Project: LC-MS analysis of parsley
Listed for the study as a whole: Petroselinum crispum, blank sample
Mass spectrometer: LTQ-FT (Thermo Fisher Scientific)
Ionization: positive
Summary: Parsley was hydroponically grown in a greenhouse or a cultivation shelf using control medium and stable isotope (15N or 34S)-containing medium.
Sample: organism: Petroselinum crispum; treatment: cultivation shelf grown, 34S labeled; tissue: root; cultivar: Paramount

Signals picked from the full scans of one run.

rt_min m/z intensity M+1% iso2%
1.20 570.713 1.8e4 - -
9.34 309.974 1.9e4 - -
9.38 243.997 2.0e4 - -
9.42 218.984 2.3e4 - -
9.45 192.062 1.7e4 - -
9.52 266.016 8.3e4 - -
9.56 197.041 1.8e4 - -
9.59 267.013 1.0e5 - -
9.66 552.443 1.7e4 - -
9.70 613.830 2.1e4 - -
9.70 649.936 1.6e4 - -
9.73 267.013 1.2e5 12 -
9.73 709.906 2.8e4 - -
9.73 490.610 2.1e4 124 -
9.73 555.900 2.0e4 - -
9.73 612.886 1.8e4 - -
9.73 552.932 1.7e4 - -
9.75 583.895 3.8e4 - -
9.75 491.608 2.1e4 65 -
9.75 567.929 1.8e4 51 -
9.79 539.933 7.2e4 49 11
9.79 711.903 2.7e4 - -
9.79 613.842 2.7e4 - -
9.79 581.537 2.5e4 - -
9.79 552.460 2.3e4 - -
9.79 526.153 2.1e4 - -
9.79 509.940 1.9e4 - -
9.79 539.435 1.8e4 - -
9.82 538.936 6.9e4 - -
9.82 582.894 5.4e4 - -
9.82 427.950 1.9e4 - -
9.82 481.944 1.8e4 - -
9.86 641.882 2.0e4 - -
9.89 402.937 2.8e4 - -
9.89 649.919 2.3e4 - -
9.89 378.996 2.2e4 37 -
9.89 552.433 2.2e4 - -
9.89 690.537 2.1e4 - -
9.89 451.950 2.1e4 - -
9.89 566.930 1.9e4 - -
9.93 400.939 5.8e4 - -
9.93 311.972 2.5e4 - -
9.93 553.432 1.9e4 - -
9.93 639.417 1.7e4 - -
9.93 499.907 1.6e4 - -
9.96 424.956 1.0e5 - -
9.96 309.975 6.1e4 - -
9.96 496.909 5.2e4 - -
9.96 710.906 3.1e4 - -
9.96 497.910 3.0e4 - -
9.96 613.821 2.8e4 - -
9.96 554.899 2.3e4 - -
9.96 668.879 1.8e4 - -
10.00 537.935 1.1e5 - -
10.00 243.001 7.0e4 10 -
10.00 218.984 6.1e4 - -
10.00 151.035 4.2e4 19 25
10.00 638.884 3.4e4 - -
10.00 556.896 2.6e4 - -
10.00 640.881 2.6e4 - -
10.00 639.885 2.5e4 - -
10.00 553.931 2.2e4 60 -
10.00 630.435 2.1e4 99 -
10.00 611.890 2.0e4 - -
10.00 541.930 1.8e4 - -
10.00 669.880 1.6e4 - -
10.03 584.891 4.2e4 - -
10.03 585.892 2.8e4 - -
10.03 581.519 2.7e4 - -
10.03 526.134 2.4e4 - -
10.03 552.440 2.3e4 - -
10.03 610.889 2.2e4 - -
10.03 480.386 2.0e4 - -
10.07 192.062 3.4e4 - -
10.07 562.950 2.5e4 - -
10.07 468.914 1.9e4 - -
10.07 220.981 1.9e4 - -
10.07 286.959 1.6e4 - -
10.10 498.906 3.4e4 - -
10.10 197.041 3.0e4 - -
10.10 401.940 2.8e4 - -
10.10 843.092 2.6e4 - -
10.10 517.716 2.6e4 - -
10.10 581.524 2.5e4 - -
10.10 310.975 2.4e4 - -
10.10 649.935 2.3e4 - -
10.10 552.448 2.3e4 - -
10.10 690.555 2.2e4 - -
10.10 526.142 2.2e4 - -
10.10 712.904 2.2e4 - -
10.10 439.933 2.2e4 35 -
10.10 516.973 2.0e4 - -
10.10 612.644 1.9e4 - -
10.10 480.391 1.7e4 - -
10.12 280.993 3.8e4 - -
10.12 964.818 3.0e4 - -
10.12 962.239 2.7e4 - -
10.12 613.829 2.7e4 - -
10.12 750.200 2.4e4 - -
10.12 257.977 2.4e4 - -
10.12 967.411 2.3e4 - -
10.12 519.210 2.3e4 29 -
10.12 614.737 2.3e4 - -
10.12 748.640 2.1e4 - -
10.12 562.070 2.0e4 - -
10.12 959.673 2.0e4 - -
10.12 747.086 1.9e4 - -
10.12 1124.103 1.9e4 - -
10.12 561.194 1.9e4 - -
10.12 673.219 1.9e4 - -
10.12 677.017 1.8e4 - -
10.12 560.321 1.8e4 - -
10.12 1127.625 1.8e4 - -
10.12 675.746 1.6e4 - -
10.15 295.969 3.2e4 - -
10.15 1120.604 1.9e4 - -
10.76 206.886 3.0e4 - -
10.80 214.838 4.6e4 - -
10.80 542.733 3.6e4 - -
10.80 526.759 2.7e4 - -
10.84 206.886 5.1e4 - -
10.84 518.737 4.2e4 - -
10.84 536.710 2.5e4 - -
10.84 620.671 1.8e4 - -
10.91 214.838 8.1e4 - -
10.91 366.788 7.0e4 - -
10.91 610.651 4.5e4 - -
10.91 282.826 4.4e4 - -
10.91 560.636 4.2e4 - -
10.91 300.798 3.9e4 - -
10.91 710.587 3.6e4 7 50
10.91 352.758 2.6e4 - -
10.91 544.662 2.4e4 - -
10.91 390.714 2.1e4 - -
10.91 438.718 2.1e4 - -
10.91 644.598 2.0e4 - -
10.91 628.624 1.9e4 - -
10.91 634.578 1.8e4 - -
10.91 452.748 1.6e4 - -
10.95 558.637 1.2e5 - -
10.95 474.676 1.1e5 - -
10.95 542.664 9.0e4 - -
10.95 436.720 8.8e4 - -
10.95 626.625 6.7e4 - -
10.95 458.702 6.3e4 - -
10.95 384.760 5.1e4 - -
10.95 642.599 5.0e4 - -
10.95 526.690 4.2e4 - -
10.95 420.746 3.6e4 - -
10.95 476.674 3.6e4 - -
10.95 726.561 3.0e4 - -
10.95 350.814 2.7e4 - -
10.95 694.614 2.6e4 - -
10.95 442.728 2.3e4 - -
10.95 612.596 2.1e4 - -
10.95 794.549 2.1e4 18 52
10.95 728.559 1.6e4 - -
10.99 550.685 1.2e5 3 39
10.99 534.711 9.1e4 - -
10.99 450.750 7.6e4 - -
10.99 468.722 4.5e4 - -
10.99 434.776 3.9e4 - -
11.03 634.647 7.9e4 - -
11.03 618.673 7.4e4 - -
11.03 702.635 4.5e4 10 37
11.03 718.609 4.2e4 - -
11.03 602.699 3.8e4 - -
11.03 636.645 3.5e4 - -
11.03 686.661 3.4e4 - -
11.03 786.598 3.2e4 - -
11.03 802.571 2.5e4 - -
11.03 720.607 2.4e4 - -
11.03 770.624 2.3e4 - -
11.03 788.596 2.0e4 - -
11.03 854.585 1.7e4 - -
11.03 804.569 1.6e4 - -
11.10 662.735 3.8e4 - -
11.10 494.949 2.9e4 - -
11.10 429.241 1.9e4 - -
11.14 410.987 4.9e4 - -
11.14 578.773 3.3e4 - -
11.14 336.950 3.1e4 - -
11.14 360.834 2.9e4 - -
11.14 578.910 2.4e4 - -
11.14 410.849 2.4e4 - -
11.14 504.873 2.1e4 - -
11.14 662.873 1.8e4 - -
11.17 594.747 1.2e5 - -
11.17 678.709 1.1e5 6 43
11.17 426.823 1.1e5 - -
11.17 778.645 8.9e4 18 49
11.17 342.862 7.8e4 - -
11.17 846.633 5.4e4 14 57
11.17 494.811 3.8e4 - -
11.17 596.745 3.7e4 - -
11.17 258.900 3.1e4 - -
11.17 746.698 2.9e4 - -
11.17 542.829 2.6e4 - -
11.17 830.660 2.4e4 20 46
11.17 930.596 2.4e4 - -
11.17 420.912 2.2e4 - -
11.17 276.872 2.1e4 - -
11.17 932.594 1.9e4 - -
11.20 794.618 1.1e5 8 59
11.20 762.670 7.9e4 10 49
11.20 862.607 5.9e4 19 71
11.20 878.581 5.3e4 12 79
11.20 546.729 4.3e4 - -
11.20 208.884 2.7e4 - -
11.20 428.822 2.6e4 - -
11.20 946.570 2.6e4 27 65
11.20 462.768 2.5e4 - -
11.20 630.691 2.1e4 - -
11.20 962.544 2.1e4 - -
11.20 964.542 2.0e4 - -
11.20 714.652 1.8e4 - -
11.20 378.806 1.6e4 - -
11.28 189.160 9.6e4 - -
11.28 532.725 5.2e4 - -
11.28 448.763 4.1e4 - -
11.28 364.801 2.1e4 - -
11.28 534.723 2.0e4 - -
11.28 786.609 1.8e4 - -
11.31 296.814 6.9e4 - -
11.31 616.687 4.5e4 - -
11.31 516.751 3.8e4 - -
11.31 700.648 3.7e4 19 45
11.31 600.713 3.4e4 - -
11.31 684.675 3.3e4 - -
11.31 784.611 2.8e4 - -
11.31 432.789 2.7e4 - -
11.31 768.636 2.5e4 - -
11.31 618.684 2.3e4 - -
11.31 686.672 1.8e4 - -
11.31 326.845 1.8e4 - -
11.31 868.573 1.7e4 - -
11.31 852.598 1.7e4 - -
11.31 613.830 1.7e4 - -
11.34 548.698 1.1e5 - -
11.34 466.735 1.1e5 - -
11.34 382.773 1.0e5 - -
11.34 227.116 1.0e5 - -
11.34 800.584 9.2e4 10 71
11.34 516.708 9.0e4 - -
11.34 684.632 8.3e4 - -
11.34 432.747 6.8e4 - -
11.34 634.658 6.5e4 - -
11.34 311.077 6.2e4 - -
11.34 258.858 5.5e4 - -
11.34 678.666 4.8e4 - -
11.34 596.703 4.6e4 - -
11.34 768.594 4.4e4 - -
11.34 884.546 4.3e4 14 106
11.34 646.675 4.2e4 - -
11.34 550.697 3.9e4 - -
11.34 806.550 3.7e4 - -
11.34 686.630 3.5e4 - -
11.34 344.817 3.2e4 - -
11.34 600.671 3.1e4 - -
11.34 970.507 2.8e4 - -
11.34 212.852 2.7e4 - -
11.34 518.707 2.7e4 - -
11.34 968.509 2.5e4 - -
11.34 680.664 2.4e4 - -
11.34 808.549 2.3e4 - -
11.34 890.512 2.3e4 - -
11.34 770.592 2.3e4 - -
11.34 479.001 2.1e4 - -
11.34 434.745 1.9e4 - -
11.34 736.604 1.8e4 - -
11.34 648.674 1.7e4 - -
11.34 602.669 1.7e4 - -
11.34 415.269 1.6e4 - -
11.34 562.963 1.6e4 - -
11.38 395.039 3.6e4 - -
11.41 394.791 4.5e4 - -
11.41 484.719 2.0e4 - -
11.45 310.829 3.9e4 - -
11.45 446.762 2.1e4 - -
11.45 302.988 2.0e4 - -
11.45 272.873 1.6e4 - -
11.52 381.080 2.6e4 - -
11.56 475.177 7.8e4 - -
11.56 189.160 5.4e4 - -
11.56 401.140 4.8e4 12 -
11.56 393.090 2.7e4 - -
11.56 629.180 2.2e4 - -
11.56 277.139 1.9e4 - -
11.56 485.161 1.7e4 - -
11.60 651.208 9.9e4 20 -
11.60 395.058 1.9e4 - -
11.63 362.132 3.0e4 - -
11.63 490.140 2.3e4 - -
11.63 481.142 2.2e4 - -
11.66 407.106 2.5e4 - -
11.66 643.194 1.8e4 - -
11.70 638.194 6.1e4 19 -
11.70 493.133 6.0e4 17 -
11.70 492.125 3.9e4 - -
11.70 557.111 1.8e4 29 -
11.70 480.387 1.6e4 - -
11.73 293.140 2.8e4 18 -
11.73 843.092 2.7e4 - -
11.73 813.295 2.7e4 36 -
11.73 613.821 2.1e4 - -
11.73 959.671 2.0e4 - -
11.73 581.517 2.0e4 - -
11.73 922.098 2.0e4 89 -
11.73 552.442 1.9e4 - -
11.73 649.929 1.8e4 - -
11.73 526.136 1.7e4 - -
11.76 147.077 1.2e5 7 -
11.76 613.834 3.3e4 - -
11.76 964.818 3.1e4 - -
11.76 853.373 2.9e4 69 -
11.76 517.716 2.8e4 - -
11.76 581.527 2.7e4 - -
11.76 690.561 2.7e4 - -
11.76 562.950 2.7e4 - -
11.76 552.453 2.6e4 - -
11.76 962.238 2.6e4 - -
11.76 861.388 2.6e4 92 -
11.76 519.210 2.5e4 30 -
11.76 967.412 2.5e4 - -
11.76 526.147 2.5e4 - -
11.76 614.737 2.4e4 - -
11.76 750.200 2.4e4 - -
11.76 562.070 2.1e4 - -
11.76 516.972 2.1e4 - -
11.76 560.320 2.0e4 - -
11.76 561.194 2.0e4 - -
11.76 677.018 2.0e4 - -
11.76 480.393 2.0e4 - -
11.76 294.142 2.0e4 - -
11.76 675.747 2.0e4 - -
11.76 873.074 1.9e4 127 -
11.76 585.267 1.9e4 42 -
11.76 673.218 1.8e4 - -
11.76 748.639 1.8e4 - -
11.76 481.133 1.8e4 - -
11.76 999.440 1.7e4 74 -
11.76 502.232 1.7e4 - -
11.76 970.453 1.6e4 123 -
11.80 926.108 7.4e4 104 -
11.80 731.350 7.2e4 55 -
11.80 804.385 6.2e4 67 -
11.80 950.453 4.5e4 96 -
11.80 1023.820 4.4e4 - -
11.80 707.305 3.9e4 37 -
11.80 1024.155 3.8e4 126 -
11.80 780.040 3.2e4 107 -
11.80 1072.175 3.0e4 151 -
11.80 780.339 2.7e4 63 -
11.80 649.942 2.7e4 - -
11.80 552.459 2.3e4 - -
11.80 926.408 2.1e4 82 -
11.80 480.398 2.0e4 - -
11.80 747.085 1.9e4 - -
11.80 1007.456 1.9e4 130 -
11.80 147.075 1.8e4 - -
11.80 330.142 1.8e4 - -
11.80 736.599 1.8e4 - -
11.80 1170.052 1.6e4 108 -
11.84 877.753 1.0e5 11 -
11.84 828.730 8.1e4 102 -
11.84 1023.486 8.0e4 60 -
11.84 878.087 6.9e4 - -
11.84 974.797 4.9e4 116 -
11.84 877.920 3.5e4 112 -
11.84 658.316 3.0e4 62 -
11.84 1023.987 2.8e4 168 -
11.84 581.533 2.5e4 - -
11.84 439.214 2.5e4 - -
11.84 512.248 2.3e4 51 -
11.84 1169.552 2.2e4 133 -
11.84 1120.866 2.1e4 145 -
11.84 612.644 2.1e4 - -
11.84 1218.911 1.7e4 - -
11.84 690.574 1.7e4 - -
11.84 526.152 1.7e4 - -
11.88 634.271 5.7e4 60 -
11.88 1120.603 1.8e4 - -
11.88 1124.103 1.8e4 - -
11.88 552.447 1.8e4 - -
11.92 707.806 2.4e4 - -
11.92 561.236 2.3e4 - -
11.92 829.327 1.7e4 61 -
11.96 537.190 5.1e4 18 6
11.96 683.259 2.8e4 27 -
11.96 1178.423 2.6e4 42 -
12.00 448.132 2.5e4 - -
12.00 590.102 2.4e4 - -
12.00 610.225 1.7e4 - -
12.03 713.129 2.0e4 27 -
12.03 258.110 1.9e4 - -
12.03 688.078 1.8e4 - -
12.09 148.060 6.0e4 8 -
12.09 489.192 5.1e4 20 14
12.09 148.061 4.2e4 11 -
12.13 394.110 4.7e4 - -
